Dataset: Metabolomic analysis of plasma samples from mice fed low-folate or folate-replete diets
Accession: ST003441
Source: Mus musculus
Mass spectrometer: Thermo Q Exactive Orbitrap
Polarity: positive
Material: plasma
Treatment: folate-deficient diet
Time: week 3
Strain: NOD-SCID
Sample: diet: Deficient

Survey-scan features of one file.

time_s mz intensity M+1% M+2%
95 92.620 3.9e5 - -
95 643.969 3.0e5 - -
95 84.731 2.7e5 - -
95 90.401 2.5e5 - -
95 634.540 2.1e5 - -
97 776.570 7.3e5 51 -
97 89.728 7.0e5 - -
97 441.329 6.2e5 51 -
97 666.502 5.7e5 - -
97 794.567 5.4e5 72 -
97 818.567 4.8e5 - -
97 747.572 4.5e5 - -
97 753.062 3.5e5 - -
97 397.303 2.9e5 - -
97 84.172 2.9e5 - -
97 750.540 2.7e5 - -
97 166.063 2.7e5 - -
97 189.892 2.2e5 - -
98 731.539 6.3e5 - -
98 226.180 5.5e5 - -
98 460.294 5.0e5 - -
98 793.556 4.8e5 - -
98 87.173 4.7e5 - -
98 741.524 3.8e5 - -
98 758.014 3.8e5 - -
98 684.202 3.4e5 - -
98 742.538 2.8e5 - -
98 195.641 2.7e5 - -
98 540.448 2.5e5 - -
99 818.604 8.5e5 51 -
99 858.598 8.2e5 - -
99 92.844 7.9e5 - -
99 92.508 7.9e5 - -
99 84.061 6.0e5 - -
99 754.536 6.0e5 - -
99 507.369 5.2e5 - -
99 90.176 4.8e5 - -
99 92.620 4.7e5 - -
99 87.622 4.2e5 - -
99 87.621 4.1e5 - -
99 84.060 3.2e5 - -
99 579.440 3.1e5 - -
99 616.462 3.1e5 - -
99 92.284 2.4e5 - -
99 92.956 2.1e5 - -
100 796.617 8.0e5 50 -
100 744.588 6.8e5 - -
100 90.290 6.8e5 - -
100 759.499 6.6e5 - -
100 862.628 5.8e5 74 -
100 284.294 5.0e5 - -
100 189.641 4.2e5 - -
100 275.258 4.2e5 - -
100 731.605 3.1e5 - -
100 690.561 2.8e5 - -
100 337.274 2.5e5 - -
100 196.649 2.1e5 - -
101 319.284 8.3e5 - -
101 90.064 6.7e5 - -
101 312.326 6.4e5 - -
101 430.380 6.2e5 - -
101 392.254 4.5e5 - -
101 155.047 4.2e5 - -
101 466.175 4.1e5 - -
101 338.341 4.1e5 - -
101 90.401 3.7e5 - -
101 504.320 3.5e5 - -
101 500.379 3.4e5 - -
102 315.174 6.9e5 - -
102 336.310 6.7e5 - -
102 442.337 4.6e5 - -
102 415.211 4.3e5 - -
102 791.623 3.7e5 - -
102 355.284 3.3e5 - -
102 407.336 2.7e5 - -
104 346.168 7.4e5 - -
104 469.392 6.7e5 - -
104 343.188 5.4e5 - -
104 689.556 5.4e5 - -
104 421.317 5.0e5 - -
104 820.619 4.8e5 - -
104 117.070 4.1e5 - -
104 252.997 4.0e5 - -
104 78.174 2.8e5 - -
105 279.232 7.6e5 - -
105 563.551 7.4e5 - -
105 251.000 7.3e5 - -
105 140.011 6.2e5 - -
105 369.351 4.8e5 - -
105 287.237 4.6e5 - -
105 245.226 4.5e5 - -
105 87.285 4.0e5 - -
106 278.248 6.5e5 - -
106 566.322 6.3e5 - -
106 254.248 6.0e5 - -
106 453.368 5.3e5 - -
106 321.242 5.2e5 - -
106 291.253 4.8e5 - -
106 745.590 3.7e5 - -
106 636.555 3.6e5 - -
106 387.192 3.0e5 - -
106 281.247 2.6e5 - -
106 261.242 2.3e5 - -
107 87.509 7.7e5 - -
107 746.604 7.6e5 53 -
107 294.227 6.3e5 - -
107 92.508 3.5e5 - -
108 527.297 7.4e5 - -
108 184.070 5.5e5 - -
108 303.231 5.4e5 - -
108 87.623 5.3e5 - -
108 275.112 4.0e5 - -
108 580.433 3.9e5 - -
108 295.226 3.5e5 - -
108 489.816 2.7e5 - -
108 87.734 2.5e5 - -
108 195.138 2.5e5 - -
109 785.648 8.2e5 - -
109 536.371 6.0e5 - -
109 816.639 5.3e5 - -
109 293.196 5.1e5 - -
109 310.149 5.1e5 - -
109 299.161 4.5e5 - -
109 133.101 4.1e5 - -
109 825.618 4.0e5 - -
109 526.326 3.9e5 - -
109 296.258 2.7e5 - -
110 424.342 7.8e5 - -
110 572.370 7.4e5 - -
110 503.297 7.0e5 - -
110 80.049 6.3e5 - -
110 253.143 5.6e5 - -
110 189.149 4.9e5 - -
110 520.652 4.7e5 - -
110 163.075 4.6e5 - -
110 378.265 4.5e5 - -
110 118.065 3.7e5 - -
110 500.350 3.4e5 - -
110 265.180 2.8e5 - -
110 277.216 2.8e5 - -
112 379.249 8.5e5 - -
112 401.262 7.9e5 - -
112 784.487 7.4e5 - -
112 370.279 7.4e5 - -
112 104.105 6.8e5 - -
112 490.321 6.6e5 - -
112 97.101 6.2e5 - -
112 534.349 5.8e5 - -
112 578.375 5.5e5 - -
112 104.107 4.8e5 - -
112 345.274 4.4e5 - -
112 166.063 4.0e5 - -
112 258.279 3.5e5 - -
112 666.428 3.4e5 - -
113 480.308 8.1e5 - -
113 326.253 5.5e5 - -
113 221.153 4.9e5 - -
113 192.138 4.3e5 - -
113 101.096 3.6e5 - -
113 249.185 3.4e5 - -
113 396.310 2.6e5 - -
114 254.211 8.6e5 - -
114 326.709 7.3e5 - -
114 87.044 4.6e5 - -
114 356.264 4.0e5 - -
114 524.053 3.8e5 - -
114 225.148 3.4e5 - -
115 740.463 8.3e5 39 -
115 357.235 8.0e5 - -
115 496.045 6.8e5 - -
115 184.069 6.5e5 - -
115 113.060 6.3e5 - -
115 992.673 6.3e5 - -
115 281.140 6.0e5 - -
115 175.133 5.4e5 - -
115 211.169 5.0e5 - -
115 214.180 4.1e5 - -
115 379.750 3.8e5 - -
115 467.301 3.8e5 - -
115 446.295 3.3e5 - -
115 130.587 2.6e5 - -
116 402.269 6.6e5 - -
116 398.326 5.8e5 41 -
116 124.083 5.6e5 - -
116 353.253 5.5e5 - -
116 520.287 5.3e5 - -
116 520.024 5.0e5 - -
116 314.217 4.7e5 - -
116 358.243 4.7e5 - -
116 272.222 4.7e5 - -
116 348.722 4.7e5 - -
116 479.297 4.6e5 - -
116 371.326 3.9e5 - -
116 211.133 3.9e5 - -
116 217.107 3.4e5 - -
116 115.075 3.4e5 - -
116 172.169 3.0e5 - -
116 269.175 2.2e5 - -
117 163.133 7.8e5 - -
117 255.159 6.5e5 - -
117 502.328 6.3e5 - -
117 335.222 5.8e5 - -
117 508.376 5.7e5 - -
117 272.258 4.4e5 - -
117 340.209 3.2e5 - -
117 510.390 3.0e5 - -
118 251.164 8.4e5 - -
118 503.307 4.7e5 - -
118 207.138 3.5e5 - -
118 270.103 3.3e5 - -
118 285.094 3.3e5 - -
118 153.091 2.7e5 - -
118 788.664 2.7e5 - -
120 281.196 7.1e5 - -
120 233.102 5.3e5 - -
120 149.096 4.0e5 - -
120 86.095 3.4e5 - -
120 840.641 3.2e5 - -
120 236.149 2.2e5 - -
121 230.248 7.6e5 - -
121 84.620 4.8e5 - -
121 496.053 4.7e5 - -
121 220.133 4.7e5 - -
121 98.984 4.4e5 - -
121 520.031 2.9e5 - -
121 200.164 2.5e5 - -
122 216.196 7.6e5 - -
122 155.107 5.9e5 - -
122 166.144 5.6e5 - -
122 540.366 4.4e5 - -
122 267.180 4.2e5 - -
122 402.232 3.9e5 - -
122 824.613 3.1e5 - -
122 169.122 2.4e5 - -
123 163.148 6.9e5 - -
123 240.232 6.5e5 - -
123 209.138 5.4e5 - -
123 368.279 4.7e5 - -
123 89.842 3.6e5 - -
123 342.263 3.3e5 - -
123 90.290 3.1e5 - -
123 289.212 3.1e5 - -
123 358.207 2.7e5 - -
123 202.144 2.3e5 - -
124 209.154 4.9e5 - -
124 323.206 4.7e5 - -
124 181.159 4.4e5 - -
124 227.164 4.2e5 - -
124 193.122 3.7e5 - -
124 119.086 2.1e5 - -
124 211.144 2.1e5 - -
125 200.128 7.4e5 - -
125 102.055 4.1e5 - -
125 89.729 3.2e5 - -
125 124.112 3.1e5 - -
125 139.112 2.7e5 - -
125 314.180 2.6e5 - -
127 370.224 8.4e5 - -
127 223.154 6.6e5 - -
127 391.262 3.3e5 - -
127 86.056 2.6e5 - -
127 177.127 2.5e5 - -
127 707.425 2.5e5 - -
127 574.316 2.3e5 - -
128 311.222 7.6e5 - -
128 158.118 6.8e5 - -
128 277.181 6.8e5 - -
128 462.290 3.6e5 - -
129 315.264 7.0e5 - -
129 316.248 4.5e5 - -
129 95.085 2.5e5 - -
130 107.070 8.1e5 - -
130 238.155 6.4e5 - -
130 534.313 6.3e5 - -
130 235.117 5.7e5 - -
130 290.232 4.8e5 - -
130 215.128 4.7e5 - -
130 207.124 4.4e5 - -
130 165.091 3.8e5 - -
130 325.201 3.5e5 - -
130 109.101 3.4e5 - -
130 296.170 3.3e5 - -
130 448.275 3.1e5 - -
130 253.128 2.9e5 - -
130 198.112 2.5e5 - -
130 156.102 2.2e5 - -
131 490.286 8.6e5 - -
131 288.217 8.5e5 - -
131 261.131 8.4e5 - -
131 192.159 6.7e5 - -
131 223.169 6.6e5 - -
131 189.113 5.9e5 - -
131 123.117 5.4e5 - -
131 202.107 5.3e5 - -
131 85.065 5.2e5 - -
131 216.159 4.9e5 - -
131 201.112 4.2e5 - -
131 185.117 4.1e5 - -
131 128.107 4.1e5 - -
131 168.065 3.5e5 - -
131 792.587 3.5e5 - -
131 221.128 3.4e5 - -
131 329.005 3.3e5 - -
131 123.080 3.2e5 - -
131 788.669 3.2e5 - -
131 125.096 3.1e5 - -
131 131.086 2.9e5 - -
131 384.221 2.9e5 - -
131 209.081 2.8e5 - -
131 386.238 2.6e5 - -
131 186.112 2.5e5 - -
131 121.101 2.3e5 - -
131 171.138 2.3e5 - -
131 195.138 2.2e5 - -
131 137.096 2.2e5 - -
132 191.091 6.9e5 - -
132 274.183 6.9e5 - -
132 412.209 6.3e5 - -
132 106.086 5.1e5 - -
132 172.060 4.9e5 - -
132 87.175 4.8e5 - -
132 227.128 3.1e5 - -
132 200.092 3.0e5 - -
132 887.562 3.0e5 - -
132 163.133 2.1e5 - -
132 151.112 2.0e5 - -
134 245.138 3.4e5 - -
134 216.123 2.6e5 - -
134 181.086 2.5e5 - -
135 217.118 3.8e5 - -
135 185.128 3.1e5 - -
135 797.586 2.7e5 - -
135 89.729 2.3e5 - -
135 485.272 2.0e5 - -
136 836.411 3.7e5 - -
136 120.081 3.6e5 - -
136 153.091 2.7e5 - -
136 218.114 2.3e5 - -
136 794.566 1.5e5 - -
136 731.605 1.1e5 - -
137 414.234 7.4e5 - -
137 87.511 5.6e5 - -
137 194.085 4.1e5 - -
137 828.550 3.4e5 - -
137 302.206 3.3e5 - -
137 201.087 2.6e5 - -
137 92.732 2.2e5 - -
137 167.118 2.2e5 - -
137 874.784 1.4e5 - -
137 92.844 1.0e5 - -
138 835.073 7.7e5 132 -
138 621.564 3.0e5 - -
138 820.583 1.9e5 - -
138 87.623 1.9e5 - -
138 180.102 1.5e5 - -
138 168.102 1.2e5 - -
139 799.667 1.7e5 - -
139 184.060 1.6e5 - -
141 212.087 4.9e5 - -
141 176.128 4.6e5 - -
141 166.086 4.1e5 - -
141 106.065 2.1e5 - -
141 840.732 1.7e5 - -
141 818.603 1.7e5 - -
141 270.145 1.6e5 - -
141 796.618 1.3e5 - -
141 208.108 1.3e5 - -
141 745.557 1.2e5 - -
141 181.097 1.2e5 - -
142 85.076 5.3e5 - -
142 248.170 4.1e5 - -
142 621.313 2.0e5 - -
142 258.145 1.6e5 - -
142 204.123 1.4e5 - -
142 185.092 1.4e5 - -
142 261.189 1.4e5 - -
143 215.978 6.9e5 - -
143 251.150 4.1e5 - -
143 169.086 2.3e5 - -
143 184.133 2.0e5 - -
143 134.027 2.0e5 - -
143 92.008 1.9e5 - -
143 173.128 1.8e5 - -
143 166.053 1.7e5 - -
143 227.175 1.6e5 - -
143 172.152 1.3e5 - -
144 856.580 1.3e5 - -
144 139.087 1.2e5 - -
146 172.097 5.9e5 - -
146 208.097 3.2e5 - -
146 271.238 2.1e5 - -
148 244.129 7.4e5 - -
148 181.026 6.9e5 - -
148 202.040 4.6e5 - -
148 169.097 4.5e5 - -
148 212.175 1.8e5 - -
148 211.169 1.4e5 - -
148 155.070 1.2e5 - -
148 87.623 1.1e5 - -
148 171.076 1.1e5 - -
